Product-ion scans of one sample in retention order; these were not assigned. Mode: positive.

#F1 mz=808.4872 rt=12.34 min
134.9811;13% 164.0084;11% 167.9813;7% 184.0740;65% 185.0804;8% 185.9911;7% 487.2194;13% 552.2413;8% 623.5035;10% 650.5245;6% 671.5055;13% 692.4656;6% 693.4706;20% 743.5695;7% 769.4785;8% 805.4713;10% 805.5541;10% 808.4865;100%

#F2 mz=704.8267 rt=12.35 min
409.2672;75% 438.2989;70% 467.3077;100% 679.4587;95% 701.5958;80%

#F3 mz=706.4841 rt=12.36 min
380.2461;1% 409.2713;2% 496.8264;2% 679.4816;1% 706.4835;100%

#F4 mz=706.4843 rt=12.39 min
447.3083;1% 467.3155;1% 525.3430;1% 564.3788;1% 706.4830;100%

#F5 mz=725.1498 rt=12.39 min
655.5366;7% 685.4430;11% 706.1473;15% 706.4774;14% 706.8149;14% 707.1556;8% 709.4772;8% 710.1558;11% 725.1475;100%

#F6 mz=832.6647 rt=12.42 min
184.0741;30% 185.0758;1% 207.9991;2% 717.4899;2% 829.4765;2% 830.4846;2% 830.5682;4% 832.6650;100%

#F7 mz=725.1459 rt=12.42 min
685.4395;12% 706.1447;9% 706.4733;6% 709.4838;8% 709.8146;8% 725.1461;100%

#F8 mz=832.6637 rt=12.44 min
184.0736;21% 185.0764;2% 207.9952;2% 717.4877;2% 718.4906;2% 829.4818;2% 830.5000;2% 830.5692;3% 832.6642;100%

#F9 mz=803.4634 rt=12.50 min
134.9824;36% 146.9813;6% 184.0741;100% 185.0747;5% 475.2205;8% 476.2258;4% 669.4908;11% 670.4995;5% 691.4711;74% 692.4739;29% 693.4742;9% 799.4818;6% 800.4861;15% 801.5057;6% 803.4630;34%

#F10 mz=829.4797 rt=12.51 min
134.9822;20% 146.9825;9% 184.0734;100% 185.0777;8% 207.9989;24% 501.2419;12% 643.4717;15% 644.4738;12% 695.5004;11% 717.4879;73% 718.4878;50% 719.4893;9% 767.4614;14% 768.4689;7% 826.4451;21% 826.5396;11% 827.5324;10% 829.4814;48%

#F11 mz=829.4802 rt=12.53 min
134.9824;32% 146.9819;10% 184.0745;100% 207.9974;15% 501.2369;11% 643.4703;22% 644.4710;9% 645.4895;9% 695.5041;12% 696.5078;8% 717.4862;86% 718.4897;48% 719.4921;10% 767.4632;7% 826.4436;15% 826.5317;10% 827.4523;7% 829.4753;48%

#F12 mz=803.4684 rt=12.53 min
124.9971;5% 134.9816;12% 184.0738;100% 185.0707;6% 475.2219;11% 669.4865;5% 670.4879;5% 691.4692;63% 692.4755;28% 693.4763;7% 741.4565;4% 800.4883;11% 801.4917;5% 803.4635;29%

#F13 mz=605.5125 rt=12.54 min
282.3206;3% 602.5273;4% 603.4169;7% 603.4623;5% 605.5156;100%

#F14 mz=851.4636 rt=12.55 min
146.9820;16% 156.9648;4% 184.0735;14% 367.1919;10% 373.2112;30% 374.2205;4% 501.2350;5% 523.2150;17% 524.2242;3% 647.5023;5% 669.4811;24% 670.4916;16% 671.4994;3% 759.4396;3% 765.4376;4% 793.4729;21% 794.4830;11% 851.4630;100%

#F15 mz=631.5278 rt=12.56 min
628.4038;2% 628.7564;2% 629.4154;2% 631.5291;100%

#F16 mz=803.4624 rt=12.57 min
134.9828;14% 184.0278;4% 184.0740;100% 669.4843;7% 691.4683;37% 692.4796;16% 693.4815;5% 799.4865;5% 800.4860;9% 803.4654;14%

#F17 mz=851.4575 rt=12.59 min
146.9823;14% 184.0726;10% 373.2097;21% 374.2168;5% 501.2429;4% 502.2490;4% 523.2222;15% 524.2143;3% 647.4963;5% 648.5121;4% 669.4922;18% 670.4970;5% 765.4412;4% 793.4787;18% 794.4824;5% 851.4628;100%

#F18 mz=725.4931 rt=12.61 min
409.2615;4% 591.5086;4% 685.4352;8% 725.4967;100%

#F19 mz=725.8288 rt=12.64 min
685.4290;7% 725.8282;100%

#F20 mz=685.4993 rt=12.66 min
90.9782;5% 301.2104;6% 617.5113;100% 618.5118;46% 619.5193;15%

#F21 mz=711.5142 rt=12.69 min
90.9754;5% 643.5283;100% 644.5311;52% 645.5339;7%

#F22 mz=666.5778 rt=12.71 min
663.5506;4% 664.5455;2% 666.5801;100%

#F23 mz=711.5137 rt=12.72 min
643.4449;6% 643.5258;100% 644.5311;45% 645.5401;9%

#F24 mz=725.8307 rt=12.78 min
496.3291;3% 685.4367;2% 723.8348;2% 725.8305;100%

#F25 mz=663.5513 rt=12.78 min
179.1414;3% 605.4787;2% 663.5551;100%

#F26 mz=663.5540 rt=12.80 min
179.1456;3% 663.5543;100%

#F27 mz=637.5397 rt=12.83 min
637.3821;5% 637.5399;100%

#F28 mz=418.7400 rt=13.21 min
86.0972;33% 124.9997;43% 130.9980;14% 140.9838;22% 142.9997;12% 154.9992;20% 157.0158;17% 163.0140;64% 166.9995;19% 169.0124;22% 174.9888;15% 181.0226;16% 184.0728;100% 185.0095;12% 185.0757;11% 189.0049;24% 205.0110;10% 356.1542;11%

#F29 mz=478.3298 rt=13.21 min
86.0942;10% 97.1022;5% 109.1013;6% 124.9991;6% 163.0178;10% 184.0724;11% 247.2430;6% 256.2632;11% 308.2943;9% 337.2750;9% 339.2896;100% 340.2915;21% 419.2640;8% 478.3323;34%

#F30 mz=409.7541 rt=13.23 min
86.0970;5% 125.0000;9% 163.0148;13% 184.0737;8% 331.2155;7% 341.1789;100% 342.1826;22% 359.1896;12%

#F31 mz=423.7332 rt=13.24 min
86.0974;8% 125.0006;13% 136.9320;20% 154.9428;22% 163.0140;11% 172.9536;18% 184.0738;12% 190.9618;26% 195.9678;6% 210.9699;10% 213.9787;16% 228.9790;14% 241.9758;7% 246.9879;7% 325.2002;13% 367.1948;100% 368.1991;21% 385.2032;7%

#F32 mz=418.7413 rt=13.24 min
86.0971;27% 125.0009;38% 130.9993;12% 140.9850;22% 155.0009;14% 163.0159;64% 166.9989;12% 169.0168;11% 181.0175;16% 184.0744;100% 189.0069;19% 191.0024;13% 199.0057;11% 205.0246;11% 356.1520;20% 357.1532;39% 358.1564;15% 367.1949;19%

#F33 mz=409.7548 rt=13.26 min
86.0979;5% 124.9990;9% 163.0159;14% 184.0734;7% 331.2154;8% 341.1788;100% 342.1817;22% 359.1890;10%

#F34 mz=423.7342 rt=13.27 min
105.0718;6% 124.9985;13% 136.9315;17% 154.9411;16% 163.0159;10% 172.9526;25% 184.0746;20% 190.9626;24% 195.9700;6% 198.9688;7% 210.9675;9% 213.9773;8% 228.9770;15% 241.9738;14% 246.9872;7% 367.1931;100% 368.1993;28% 385.2005;10%

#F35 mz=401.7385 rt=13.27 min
115.9639;8% 116.9716;6% 117.9600;6% 133.9715;6% 154.9422;4% 172.9539;8% 190.9589;7% 228.9792;10% 246.9877;6% 367.1946;100% 368.1987;21% 369.1996;5% 385.2040;10% 386.2105;4%

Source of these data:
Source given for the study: food metagenome
Instrument: maXis
Preparation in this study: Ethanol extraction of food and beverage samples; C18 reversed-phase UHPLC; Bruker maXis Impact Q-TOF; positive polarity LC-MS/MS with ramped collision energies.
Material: food and beverage
Extract: ethanol
Method: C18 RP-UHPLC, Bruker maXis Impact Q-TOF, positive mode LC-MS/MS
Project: Global Foodomics dataset 3500
